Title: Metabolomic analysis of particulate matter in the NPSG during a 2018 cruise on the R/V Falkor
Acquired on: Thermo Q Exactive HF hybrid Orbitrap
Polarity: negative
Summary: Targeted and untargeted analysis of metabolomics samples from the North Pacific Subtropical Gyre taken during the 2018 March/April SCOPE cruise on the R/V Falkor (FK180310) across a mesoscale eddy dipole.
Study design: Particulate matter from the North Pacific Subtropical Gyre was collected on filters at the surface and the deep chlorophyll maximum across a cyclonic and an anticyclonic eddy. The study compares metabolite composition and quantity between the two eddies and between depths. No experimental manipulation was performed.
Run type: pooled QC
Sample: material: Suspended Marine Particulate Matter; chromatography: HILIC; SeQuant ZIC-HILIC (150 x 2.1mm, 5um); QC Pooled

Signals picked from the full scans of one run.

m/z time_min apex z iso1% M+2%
69.008 0.09 5.3e5 - - -
96.008 0.09 4.8e5 - - -
137.035 0.09 3.6e5 - - -
72.992 0.09 3.2e5 - - -
94.029 0.09 2.0e5 - - -
124.015 0.09 1.0e5 - - -
293.920 0.10 5.1e5 - - -
98.024 0.10 4.8e5 - - -
114.933 0.10 4.0e5 - - -
291.896 0.10 3.9e5 - - -
85.999 0.10 3.4e5 - - -
537.832 0.13 7.1e5 - - -
442.852 0.13 7.0e5 - - -
286.891 0.13 5.1e5 - - -
199.955 0.13 4.9e5 - - -
352.863 0.13 4.9e5 - - -
420.864 0.13 4.7e5 - - -
61.002 0.13 4.4e5 - - -
344.878 0.13 4.3e5 - - -
134.894 0.13 4.1e5 - - -
489.854 0.13 3.4e5 - - -
124.001 0.13 3.3e5 - - -
397.860 0.13 3.3e5 - - -
394.852 0.13 3.1e5 - - -
222.915 0.13 3.0e5 - - -
72.008 0.13 3.0e5 - - -
652.817 0.13 2.9e5 - - -
75.008 0.15 5.2e5 - - -
568.814 0.15 3.7e5 - - -
158.934 0.15 3.2e5 - - -
134.972 0.15 2.9e5 - - -
390.373 0.15 2.5e5 - - -
524.831 0.15 2.4e5 - - -
244.906 0.15 2.1e5 - - -
60.016 0.15 1.7e5 - - -
82.029 0.16 6.4e5 - - -
283.907 0.16 5.8e5 - - -
352.895 0.16 4.6e5 - - -
123.055 0.16 4.4e5 - - -
107.024 0.16 3.6e5 - - -
378.874 0.16 3.6e5 - - -
286.923 0.16 3.4e5 - - -
111.055 0.16 2.8e5 - - -
117.018 0.16 2.7e5 - - -
114.019 0.16 2.4e5 - - -
61.036 0.16 2.3e5 - - -
185.976 0.16 2.3e5 - - -
125.035 0.16 2.2e5 - - -
125.060 0.16 1.7e5 - - -
239.930 0.16 1.2e5 - - -
259.936 0.18 1.2e5 - - -
418.867 0.19 6.4e5 1 22 -
328.880 0.19 2.1e5 - - -
227.500 0.19 1.9e5 - - -
248.928 0.21 1.9e5 - - -
206.937 0.21 1.3e5 - - -
83.049 0.21 1.2e5 - - -
305.125 0.21 1.0e5 - - -
165.019 0.21 9.8e4 - - -
247.931 0.22 1.9e5 - - -
363.167 0.22 1.2e5 - - -
151.039 0.22 1.1e5 - - -
129.055 0.24 3.7e5 - - -
61.004 0.25 2.1e5 - - -
82.953 0.25 1.7e5 - - -
61.027 0.27 2.9e5 - - -
182.955 0.27 2.0e5 - - -
405.213 0.27 1.7e5 - - -
185.118 0.27 1.3e5 - - -
65.997 0.30 3.7e5 - - -
75.993 0.30 1.7e5 - - -
191.092 0.30 1.2e5 - - -
225.113 0.30 1.1e5 - - -
213.073 0.30 1.1e5 - - -
257.939 0.32 4.2e5 - - -
195.905 0.32 1.7e5 - - -
303.145 0.35 1.7e5 - - -
158.008 0.35 1.5e5 - - -
245.140 0.35 1.4e5 - - -
138.019 0.35 1.3e5 - - -
60.974 0.36 1.8e5 - - -
247.119 0.36 1.4e5 - - -
122.060 0.36 1.0e5 - - -
123.044 0.36 9.7e4 - - -
73.028 0.38 4.8e5 - - -
227.493 0.38 2.1e5 - - -
60.016 0.38 1.4e5 - - -
125.035 0.38 1.2e5 - - -
60.870 0.39 6.3e5 - - -
103.027 0.39 1.2e5 - - -
285.135 0.39 1.2e5 - - -
601.802 0.39 1.1e5 - - -
60.967 0.41 6.3e5 - - -
61.027 0.41 2.5e5 - - -
336.328 0.41 1.6e5 - - -
61.036 0.42 2.5e5 - - -
142.962 0.42 1.5e5 - - -
99.925 0.45 1.3e5 - - -
89.023 0.45 1.2e5 - - -
92.024 0.47 5.3e5 - - -
105.045 0.47 4.9e5 - - -
131.035 0.47 4.8e5 - - -
130.040 0.47 4.7e5 - - -
171.067 0.47 4.6e5 - - -
61.002 0.47 4.5e5 - - -
118.040 0.47 4.4e5 - - -
163.062 0.47 3.9e5 - - -
133.051 0.47 3.2e5 - - -
147.067 0.47 3.1e5 - - -
124.051 0.47 2.1e5 - - -
172.062 0.47 1.8e5 - - -
74.024 0.47 1.6e5 - - -
108.019 0.47 1.2e5 - - -
313.903 0.47 1.1e5 - - -
259.936 0.48 1.6e5 - - -
247.119 0.48 1.4e5 - - -
151.039 0.48 1.3e5 - - -
111.044 0.48 1.2e5 - - -
169.086 0.48 1.0e5 - - -
200.173 0.50 1.4e5 - - -
325.185 0.51 1.5e5 - - -
299.150 0.51 1.2e5 - - -
495.836 0.53 1.9e5 - - -
389.183 0.53 1.5e5 - - -
189.113 0.53 9.7e4 - - -
121.051 0.54 5.1e5 - - -
157.051 0.54 4.4e5 - - -
144.056 0.54 2.8e5 - - -
186.078 0.54 2.7e5 - - -
110.035 0.54 2.0e5 - - -
61.009 0.54 1.9e5 - - -
96.056 0.54 1.9e5 - - -
301.130 0.54 1.0e5 - - -
150.055 0.54 9.4e4 - - -
290.133 0.54 9.2e4 - - -
60.870 0.56 6.5e5 - - -
394.852 0.56 1.3e5 - - -
329.161 0.59 1.3e5 - - -
123.044 0.60 8.9e4 - - -
227.202 0.62 1.4e5 - - -
373.187 0.62 1.1e5 - - -
61.027 0.65 2.9e5 - - -
134.972 0.65 9.9e4 - - -
227.484 0.66 2.0e5 - - -
287.114 0.66 1.4e5 - - -
158.008 0.66 1.4e5 - - -
217.072 0.66 1.4e5 - - -
239.140 0.66 1.3e5 - - -
76.990 0.68 1.6e5 - - -
560.876 0.68 1.4e5 - - -
405.213 0.68 1.1e5 - - -
61.002 0.69 7.2e5 - - -
194.906 0.69 6.5e5 - - -
162.067 0.71 1.3e5 - - -
299.114 0.71 9.9e4 - - -
138.066 0.73 1.9e5 - - -
138.019 0.73 1.5e5 - - -
124.998 0.73 1.2e5 - - -
718.763 0.73 1.1e5 - - -
191.093 0.73 1.1e5 - - -
325.185 0.74 1.5e5 - - -
235.082 0.74 1.0e5 - - -
524.831 0.74 9.1e4 - - -
61.009 0.76 1.8e5 - - -
189.942 0.76 1.6e5 - - -
96.984 0.76 8.8e4 - - -
61.027 0.77 2.6e5 - - -
136.076 0.77 2.2e5 - - -
165.019 0.77 9.5e4 - - -
71.013 0.79 1.1e5 - - -
206.937 0.79 1.1e5 - - -
141.965 0.80 1.3e5 - - -
185.118 0.80 1.1e5 - - -
199.134 0.82 1.4e5 - - -
285.135 0.82 1.4e5 - - -
96.969 0.82 1.1e5 - - -
227.478 0.85 2.0e5 - - -
299.151 0.85 1.3e5 - - -
169.086 0.85 1.3e5 - - -
278.133 0.85 1.2e5 - - -
142.962 0.85 1.1e5 - - -
331.177 0.86 1.7e5 - - -
305.125 0.86 1.3e5 - - -
134.972 0.86 1.0e5 - - -
243.087 0.86 9.0e4 - - -
61.017 0.88 4.9e5 - - -
301.166 0.88 1.3e5 - - -
60.016 0.89 1.5e5 - - -
328.880 0.91 1.1e5 - - -
96.984 0.91 9.4e4 - - -
60.974 0.92 2.0e5 - - -
260.122 0.92 9.4e4 - - -
186.078 0.94 1.4e5 - - -
560.876 0.94 1.4e5 - - -
166.050 0.94 1.1e5 - - -
329.161 0.94 9.7e4 - - -
121.051 0.95 3.8e5 - - -
105.045 0.95 3.8e5 - - -
171.067 0.95 3.7e5 - - -
131.035 0.95 3.2e5 - - -
130.040 0.95 3.1e5 - - -
61.009 0.95 1.7e5 - - -
198.078 0.95 1.3e5 - - -
290.133 0.95 1.1e5 - - -
93.008 0.95 9.4e4 - - -
135.970 0.97 4.3e5 - - -
95.024 0.97 1.8e5 - - -
824.726 0.97 1.6e5 - - -
117.018 0.97 1.4e5 - - -
111.019 0.97 1.3e5 - - -
127.076 0.97 1.2e5 - - -
231.124 0.97 1.1e5 - - -
349.188 0.98 1.4e5 - - -
243.088 0.98 1.2e5 - - -
117.091 0.98 9.3e4 - - -
74.024 1.00 1.7e5 - - -
345.155 1.00 1.6e5 - - -
229.144 1.01 1.6e5 - - -
195.905 1.01 1.2e5 - - -
82.029 1.03 3.4e5 - - -
328.880 1.03 1.6e5 - - -
162.067 1.03 1.4e5 - - -
311.169 1.03 1.3e5 - - -
235.082 1.03 1.0e5 - - -
171.960 1.03 9.3e4 - - -
89.023 1.04 1.7e5 - - -
247.931 1.04 1.7e5 - - -
114.935 1.06 6.8e5 - - -
60.870 1.06 6.4e5 - - -
60.957 1.06 3.2e5 - - -
199.097 1.06 1.4e5 - - -
60.967 1.07 6.0e5 - - -
138.019 1.07 1.1e5 - - -
65.013 1.10 3.8e5 - - -
227.473 1.12 2.1e5 - - -
61.009 1.12 2.0e5 - - -
277.166 1.12 1.3e5 - - -
142.962 1.12 1.2e5 - - -
61.005 1.14 2.0e5 - - -
61.027 1.14 1.9e5 - - -
64.000 1.14 1.6e5 - - -
138.066 1.14 1.3e5 - - -
239.140 1.14 1.1e5 - - -
287.151 1.14 9.3e4 - - -
144.975 1.15 4.4e5 - - -
191.093 1.15 1.1e5 - - -
405.214 1.17 1.2e5 - - -
61.027 1.18 2.6e5 - - -
124.998 1.18 1.0e5 - - -
114.935 1.20 5.4e5 - - -
118.040 1.20 3.9e5 - - -
144.056 1.20 2.1e5 - - -
158.008 1.20 9.8e4 - - -
247.119 1.21 1.6e5 - - -
123.044 1.21 9.3e4 - - -
60.979 1.23 1.6e5 - - -
120.056 1.24 6.3e5 - - -
131.035 1.24 5.6e5 - - -
171.067 1.24 5.3e5 - - -
121.051 1.24 4.9e5 - - -
130.040 1.24 4.0e5 - - -
157.051 1.24 3.7e5 - - -
105.045 1.24 3.6e5 - - -
133.051 1.24 3.5e5 - - -
163.062 1.24 3.0e5 - - -
186.078 1.24 2.4e5 - - -
60.974 1.24 2.0e5 - - -
215.165 1.24 1.8e5 - - -
124.051 1.24 1.8e5 - - -
146.072 1.24 1.7e5 - - -
147.067 1.24 1.5e5 - - -
198.078 1.24 1.3e5 - - -
546.825 1.24 1.3e5 - - -
114.935 1.26 6.2e5 - - -
90.970 1.26 5.7e5 - - -
60.016 1.26 1.4e5 - - -
336.328 1.27 1.3e5 - - -
166.050 1.27 1.1e5 - - -
261.135 1.29 1.4e5 - - -
263.114 1.32 1.4e5 - - -
141.966 1.32 1.4e5 - - -
119.034 1.32 1.3e5 - - -
227.469 1.33 2.3e5 - - -
418.867 1.33 2.1e5 - - -
378.874 1.33 1.3e5 - - -
95.024 1.35 1.6e5 - - -
117.018 1.35 1.1e5 - - -
315.146 1.36 2.2e5 - - -
60.975 1.36 1.4e5 - - -
277.166 1.36 1.1e5 - - -
283.119 1.36 9.9e4 - - -
68.013 1.38 3.7e5 - - -
111.055 1.38 2.2e5 - - -
125.035 1.38 1.9e5 - - -
114.019 1.38 1.8e5 - - -
283.907 1.38 1.3e5 - - -
93.008 1.38 1.2e5 - - -
227.202 1.39 1.6e5 - - -
301.166 1.39 1.4e5 - - -
373.187 1.41 1.6e5 - - -
247.931 1.41 1.1e5 - - -
60.870 1.42 5.4e5 - - -
96.976 1.42 3.1e5 - - -
303.903 1.42 2.8e5 - - -
217.072 1.42 1.5e5 - - -
329.161 1.42 1.2e5 - - -
285.135 1.42 1.0e5 - - -
260.122 1.44 1.1e5 - - -
325.185 1.44 1.0e5 - - -
127.075 1.45 1.3e5 - - -
328.880 1.45 1.2e5 - - -
405.213 1.45 1.0e5 - - -
361.188 1.45 8.9e4 - - -
363.167 1.47 1.3e5 - - -
311.169 1.47 1.3e5 - - -
471.944 1.47 1.2e5 - - -
227.465 1.49 1.7e5 - - -
198.078 1.50 1.7e5 - - -
138.019 1.50 1.1e5 - - -
162.067 1.52 1.5e5 - - -
74.024 1.52 1.2e5 - - -
130.040 1.53 3.7e5 - - -
61.027 1.53 2.7e5 - - -
173.082 1.53 2.1e5 - - -
560.876 1.53 1.7e5 - - -
356.885 1.53 1.6e5 - - -
125.060 1.55 1.3e5 - - -
144.964 1.56 5.2e5 - - -
293.176 1.56 4.1e5 - - -
60.957 1.56 2.8e5 - - -
61.036 1.56 2.5e5 - - -
359.268 1.56 1.6e5 - - -
409.867 1.56 1.2e5 - - -
225.113 1.56 9.0e4 - - -
205.160 1.58 1.3e5 - - -
123.044 1.58 9.4e4 - - -
290.133 1.59 1.2e5 - - -
142.962 1.59 1.2e5 - - -
336.328 1.59 1.0e5 - - -
189.942 1.59 1.0e5 - - -
389.182 1.59 9.5e4 - - -
171.138 1.62 6.9e5 - - -
301.130 1.62 1.4e5 - - -
209.095 1.64 6.4e5 - - -
114.935 1.64 5.1e5 - - -
61.027 1.64 2.4e5 - - -
110.035 1.64 2.0e5 - - -
100.039 1.64 1.7e5 - - -
97.040 1.64 1.6e5 - - -
99.019 1.64 1.4e5 - - -
125.035 1.64 1.2e5 - - -
187.134 1.64 9.8e4 - - -
82.040 1.65 6.2e5 - - -
92.024 1.65 5.5e5 - - -
82.029 1.65 5.4e5 - - -
65.013 1.65 4.8e5 - - -
134.035 1.65 4.1e5 - - -
65.997 1.65 4.0e5 - - -
148.051 1.65 3.6e5 - - -
81.045 1.65 3.4e5 - - -
133.051 1.65 3.0e5 - - -
66.009 1.65 2.8e5 - - -
124.051 1.65 2.5e5 - - -
138.066 1.65 2.4e5 - - -
144.056 1.65 1.8e5 - - -
162.067 1.65 1.6e5 - - -
96.008 1.65 1.5e5 - - -
72.008 1.65 1.2e5 - - -
191.093 1.65 9.3e4 - - -
195.906 1.65 9.1e4 - - -
60.967 1.67 4.1e5 - - -
165.040 1.67 2.9e5 - - -
185.154 1.67 2.7e5 - - -
172.139 1.67 2.3e5 - - -
358.262 1.67 2.1e5 - - -
286.923 1.67 1.7e5 - - -
153.091 1.67 1.5e5 - - -
158.008 1.67 1.3e5 - - -
194.043 1.67 1.1e5 - - -
173.118 1.68 1.8e5 - - -
275.151 1.68 1.8e5 - - -
241.145 1.68 1.1e5 - - -
227.129 1.70 2.5e5 - - -
363.167 1.70 1.2e5 - - -
373.250 1.70 1.1e5 - - -
283.120 1.70 1.0e5 - - -
60.870 1.71 5.8e5 - - -
356.886 1.71 2.2e5 - - -
60.974 1.71 1.7e5 - - -
125.060 1.71 1.4e5 - - -
199.134 1.71 1.4e5 - - -
202.952 1.71 1.1e5 - - -
85.998 1.71 8.9e4 - - -
215.165 1.73 1.8e5 - - -
374.257 1.73 1.8e5 - - -
154.087 1.73 1.0e5 - - -
201.113 1.74 3.2e5 - - -
319.140 1.74 1.0e5 - - -
225.113 1.74 1.0e5 - - -
183.102 1.76 1.5e5 - - -
